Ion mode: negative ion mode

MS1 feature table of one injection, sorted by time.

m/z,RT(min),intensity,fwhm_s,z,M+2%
345.011,8.16,6.0e4,4,-,-
381.068,8.16,5.7e4,12,-,-
379.016,8.16,5.6e4,6,-,-
446.992,8.16,5.4e4,6,-,-
288.056,8.16,4.9e4,9,-,-
425.094,8.16,4.6e4,4,-,-
318.064,8.16,4.6e4,9,-,-
333.046,8.16,4.1e4,4,-,-
254.249,8.16,4.0e4,3,-,-
431.031,8.16,3.9e4,10,-,-
383.064,8.16,3.7e4,7,-,-
421.025,8.16,3.4e4,43,-,-
263.058,8.18,3.1e5,6,-,-
334.059,8.18,2.3e5,18,1,-
366.073,8.18,7.5e4,9,-,-
320.033,8.18,4.4e4,10,-,-
339.075,8.18,4.3e5,7,1,-
337.059,8.18,2.1e5,7,-,-
76.970,8.18,2.0e5,40,-,-
347.026,8.18,1.0e5,4,-,-
374.114,8.18,9.3e4,13,-,-
428.981,8.18,8.3e4,12,-,-
333.063,8.18,7.3e4,9,-,-
370.064,8.18,5.8e4,12,-,-
263.022,8.18,5.8e4,3,-,-
263.065,8.18,5.5e4,4,-,-
507.009,8.18,5.1e4,4,-,-
365.085,8.18,4.8e4,4,-,-
389.953,8.18,4.4e4,4,-,-
365.014,8.18,4.4e4,4,-,-
396.068,8.18,4.3e4,4,-,-
537.090,8.18,4.1e4,3,-,-
267.072,8.18,4.0e4,3,-,-
264.161,8.18,3.7e4,6,-,-
331.029,8.20,1.4e5,10,-,-
172.949,8.21,4.3e5,10,-,-
351.003,8.21,2.8e5,9,1,-
204.999,8.21,2.5e5,16,-,-
239.004,8.21,1.8e5,9,-,-
219.176,8.21,1.6e5,48,-,-
310.068,8.21,1.5e5,12,-,-
338.078,8.21,1.4e5,9,-,-
395.045,8.21,1.4e5,6,-,-
392.065,8.21,9.7e4,16,-,-
332.044,8.21,9.2e4,9,-,-
261.943,8.21,7.1e4,4,-,-
336.063,8.21,6.6e4,7,-,-
374.067,8.21,6.4e4,7,-,-
342.069,8.21,5.5e4,4,-,-
497.024,8.23,5.1e4,9,-,-
308.067,8.23,3.1e5,14,-,-
165.020,8.23,2.5e5,43,-,-
282.054,8.23,1.2e5,4,-,-
441.051,8.23,1.2e5,4,-,-
342.021,8.23,8.8e4,10,-,-
73.029,8.26,2.2e5,18,-,-
357.031,8.26,1.5e5,9,-,-
470.033,8.26,1.4e5,6,-,-
418.996,8.26,1.3e5,9,-,-
325.059,8.26,9.4e4,3,-,-
349.040,8.28,3.5e5,16,-,-
487.040,8.28,3.3e5,6,-,-
309.024,8.28,3.0e5,10,-,-
163.080,8.28,2.6e5,6,-,-
272.944,8.28,2.5e5,7,-,-
332.993,8.28,1.7e5,7,-,-
423.076,8.28,1.5e5,9,-,-
326.073,8.28,1.3e5,4,-,-
323.008,8.30,4.7e5,8,-,-
361.959,8.30,1.6e5,7,-,-
392.003,8.30,6.9e4,16,-,-
329.062,8.30,6.4e4,21,-,-
403.063,8.30,3.8e4,7,-,-
408.084,8.31,2.5e5,4,-,-
363.075,8.33,4.7e4,13,-,-
479.064,8.33,3.9e4,12,-,-
279.033,8.33,3.7e5,15,-,-
369.013,8.33,2.8e5,4,-,-
345.068,8.33,2.3e5,6,-,-
429.075,8.33,1.6e5,12,-,-
357.068,8.33,1.6e5,7,-,-
211.001,8.36,4.2e5,9,-,-
246.047,8.36,3.3e5,8,-,-
541.062,8.36,1.7e5,4,-,-
445.051,8.36,1.7e5,3,-,-
277.932,8.36,1.5e5,6,-,-
278.071,8.37,1.4e5,18,-,-
279.083,8.37,9.7e4,9,-,-
344.084,8.37,4.3e4,13,-,-
315.028,8.38,3.8e5,4,-,-
72.993,8.38,3.2e5,10,-,-
121.029,8.38,3.1e5,6,-,-
437.075,8.38,2.5e5,4,-,-
362.054,8.38,2.3e5,4,-,-
381.086,8.38,1.8e5,9,-,-
330.022,8.38,1.6e5,3,-,-
237.125,8.38,1.5e5,6,-,-
279.028,8.40,1.7e5,15,-,-
278.046,8.40,1.1e5,7,-,-
278.920,8.40,6.5e4,7,-,-
295.031,8.40,4.7e4,6,-,-
505.051,8.40,4.0e4,15,-,-
377.035,8.40,1.9e5,4,-,-
287.053,8.40,1.2e5,4,-,-
321.064,8.43,1.6e5,15,-,-
287.039,8.43,1.3e5,10,-,-
305.051,8.43,1.2e5,4,-,-
297.047,8.45,3.3e5,12,-,-
314.074,8.45,3.6e4,19,-,-
302.026,8.45,3.5e4,6,-,-
192.989,8.45,3.4e5,9,-,-
224.941,8.45,2.9e5,6,-,-
276.074,8.45,1.3e5,4,-,-
367.051,8.45,1.1e5,13,-,-
279.178,8.48,3.6e5,4,-,-
144.994,8.48,3.2e5,10,-,-
303.034,8.48,3.0e5,6,-,-
277.937,8.48,1.3e5,3,-,-
351.021,8.48,1.2e5,4,-,-
233.031,8.48,1.2e5,4,-,-
341.038,8.48,1.0e5,4,-,-
405.069,8.50,4.3e4,18,-,-
402.108,8.50,3.8e4,16,-,-
135.047,8.50,3.6e5,7,-,-
278.932,8.50,3.1e5,9,1,8
421.023,8.50,1.4e5,6,-,-
304.037,8.50,1.2e5,4,-,-
238.979,8.50,1.2e5,4,-,-
284.059,8.50,1.0e5,4,-,-
245.078,8.50,9.6e4,4,-,-
246.020,8.52,1.8e5,6,-,-
312.011,8.52,5.7e4,12,-,-
244.023,8.53,4.5e5,3,-,-
305.033,8.53,3.9e5,25,-,-
214.013,8.53,3.2e5,15,-,-
88.012,8.53,2.0e5,9,-,-
226.939,8.53,1.8e5,4,-,-
423.040,8.53,1.7e5,7,-,-
377.054,8.53,1.2e5,4,-,-
537.090,8.53,1.1e5,4,-,-
308.034,8.53,9.9e4,4,-,-
299.022,8.55,5.9e4,9,-,-
333.028,8.55,4.4e4,40,-,-
344.033,8.55,4.0e4,10,-,-
228.010,8.55,4.3e5,25,-,-
321.028,8.55,3.3e5,9,-,-
222.992,8.55,2.9e5,7,-,-
345.028,8.55,2.3e5,9,-,-
320.063,8.55,2.1e5,9,-,-
335.027,8.55,1.9e5,12,-,-
332.044,8.55,1.4e5,7,-,-
247.047,8.55,1.3e5,4,-,-
233.030,8.55,1.2e5,4,-,-
293.177,8.55,1.1e5,4,-,-
352.041,8.55,1.1e5,4,-,-
246.057,8.58,3.6e5,13,-,-
86.001,8.58,3.4e5,16,-,-
198.983,8.58,2.9e5,7,-,-
317.016,8.58,2.5e5,15,-,-
336.058,8.58,2.2e5,10,-,-
359.024,8.58,1.8e5,4,-,-
73.029,8.58,1.5e5,6,-,-
372.051,8.58,1.4e5,4,-,-
439.090,8.58,1.2e5,4,-,-
366.068,8.58,1.1e5,15,-,-
594.114,8.60,7.2e4,16,1,-
307.854,8.60,4.1e4,12,-,-
305.856,8.60,4.1e4,10,-,-
275.041,8.60,4.9e5,3,-,-
112.987,8.60,4.6e5,15,-,-
325.042,8.60,4.3e5,19,-,-
202.973,8.60,3.2e5,9,-,-
144.003,8.60,2.5e5,18,-,-
271.876,8.60,2.4e5,9,-,-
289.021,8.60,2.2e5,6,-,-
316.037,8.60,1.8e5,9,-,-
331.029,8.60,1.7e5,4,-,-
248.055,8.60,1.6e5,4,-,-
367.015,8.60,1.5e5,4,-,-
441.050,8.60,1.3e5,4,-,-
269.880,8.62,3.7e5,10,-,-
319.032,8.62,3.5e5,34,-,-
278.046,8.62,4.6e4,12,-,-
134.046,8.63,3.7e5,13,-,-
229.000,8.63,1.8e5,4,-,-
487.095,8.63,1.6e5,4,-,-
278.926,8.63,1.5e5,4,-,-
380.049,8.63,9.6e4,4,-,-
302.053,8.65,1.2e5,4,-,-
237.125,8.65,1.1e5,4,-,-
215.033,8.67,3.4e5,9,-,-
391.002,8.67,1.8e5,9,-,-
231.051,8.67,1.5e5,15,-,-
469.030,8.67,9.0e4,4,-,-
489.070,8.67,7.3e4,4,-,-
261.025,8.67,6.5e4,4,-,-
246.026,8.69,2.4e5,15,-,-
408.096,8.69,4.7e4,13,-,-
328.061,8.70,2.1e5,11,-,-
293.050,8.70,1.8e5,12,-,-
